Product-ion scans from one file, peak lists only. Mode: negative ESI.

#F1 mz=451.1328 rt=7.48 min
141.0169(78) / 161.1335(46) / 205.1234(46) / 287.1266(222) / 369.1742(1000)

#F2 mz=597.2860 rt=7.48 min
287.1264(69) / 369.1737(1000) / 433.2354(45) / 597.2880(162)

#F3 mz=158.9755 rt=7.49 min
100.9335(1000) / 115.9208(59) / 158.9756(77)

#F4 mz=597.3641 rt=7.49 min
287.1262(86) / 369.1743(1000) / 433.2363(60) / 597.3646(496)

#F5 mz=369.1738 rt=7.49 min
96.9602(21) / 369.1742(1000)

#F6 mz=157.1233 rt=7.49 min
59.0139(12) / 98.9392(76) / 157.1234(1000)

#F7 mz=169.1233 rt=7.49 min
59.0138(7) / 169.1235(1000)

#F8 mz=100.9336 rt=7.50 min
99.9258(13) / 100.9336(1000)

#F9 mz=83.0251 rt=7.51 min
68.0016(7) / 83.0251(1000)

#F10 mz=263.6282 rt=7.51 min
74.0249(1000) / 96.9603(112) / 181.0541(221) / 182.0576(83) / 192.0792(75) / 243.9903(45) / 261.1499(174)

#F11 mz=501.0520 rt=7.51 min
75.0090(667) / 85.0296(337) / 85.0551(333) / 113.0248(617) / 168.1005(279) / 207.8045(269) / 222.0878(343) / 225.0078(1000) / 296.9946(465) / 317.0022(480) / 336.8968(420) / 337.0097(359) / 357.0141(718) / 358.8939(403) / 373.0463(477) / 461.6758(355)

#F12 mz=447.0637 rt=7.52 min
118.9696(47) / 225.0077(1000) / 243.0181(44)

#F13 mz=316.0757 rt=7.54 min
74.9909(63) / 91.0222(1000) / 92.0218(273) / 92.0256(121) / 93.0190(330) / 94.0223(48) / 224.0293(42) / 300.0467(56)

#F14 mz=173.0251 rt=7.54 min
59.0139(72) / 91.0221(722) / 154.9474(1000) / 155.8870(69) / 156.8951(113) / 173.0254(337)

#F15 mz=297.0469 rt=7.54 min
149.0097(96) / 264.9847(84) / 281.0160(134) / 282.9950(7) / 297.0472(1000)

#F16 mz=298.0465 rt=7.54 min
149.0097(71) / 150.0085(39) / 264.9843(9) / 265.9847(100) / 281.0154(9) / 282.0162(147) / 283.9955(9) / 298.0476(1000)

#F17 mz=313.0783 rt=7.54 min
74.9908(54) / 91.0221(1000) / 297.0471(61)

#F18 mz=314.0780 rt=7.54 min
74.9908(55) / 91.0221(1000) / 92.0217(218) / 92.0255(94) / 298.0478(54)

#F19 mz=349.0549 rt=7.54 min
78.9592(647) / 85.0300(190) / 90.1231(173) / 91.0224(373) / 111.9343(160) / 119.9180(141) / 140.0180(210) / 199.9717(157) / 200.0008(153) / 209.2548(184) / 260.9414(164) / 268.9845(372) / 288.9912(395) / 292.8918(147) / 305.2122(609) / 308.9967(420) / 328.9837(1000) / 329.0043(291)

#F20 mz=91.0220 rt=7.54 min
74.9908(627) / 91.0221(1000)

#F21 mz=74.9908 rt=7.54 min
59.9673(151) / 74.9908(1000)

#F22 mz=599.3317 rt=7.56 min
61.9884(50) / 66.8887(42) / 147.8532(42) / 150.1848(42) / 152.9960(55) / 283.2646(69) / 299.1631(1000) / 569.1948(56) / 599.3312(516)

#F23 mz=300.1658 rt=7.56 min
75.0088(5) / 94.9252(8) / 218.0064(6) / 220.0442(9) / 232.1795(6) / 233.1867(10) / 267.9828(11) / 283.9956(40) / 284.0145(13) / 300.1664(1000)

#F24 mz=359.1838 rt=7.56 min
59.0139(43) / 277.1810(297) / 299.1629(1000) / 359.1849(48)

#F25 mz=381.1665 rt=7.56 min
113.0245(109) / 299.1629(1000) / 381.1663(144)

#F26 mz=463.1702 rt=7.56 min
59.0140(43) / 92.9281(200) / 113.0247(182) / 116.9727(77) / 133.0146(52) / 134.9163(40) / 175.0253(74) / 216.9191(58) / 217.0031(91) / 299.1630(1000) / 381.1663(591) / 419.3163(55)

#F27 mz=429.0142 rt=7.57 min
59.0139(181) / 101.0021(167) / 141.0171(1000) / 183.0052(555) / 223.0206(42) / 265.0084(349) / 347.0111(65) / 368.9774(57) / 369.1736(93) / 371.1900(147) / 388.9845(57)

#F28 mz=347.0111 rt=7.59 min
59.0139(346) / 101.0021(351) / 141.0171(1000) / 183.0052(515) / 265.0082(125) / 306.9815(46) / 326.9875(44)

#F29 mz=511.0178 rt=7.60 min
59.0139(209) / 101.0022(222) / 141.0171(1000) / 183.0052(676) / 223.0206(68) / 265.0085(413) / 347.0119(254)

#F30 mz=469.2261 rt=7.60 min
59.0139(35) / 96.9602(88) / 141.0171(166) / 223.0199(24) / 305.0016(11) / 305.0230(11) / 325.0080(9) / 469.2267(1000)
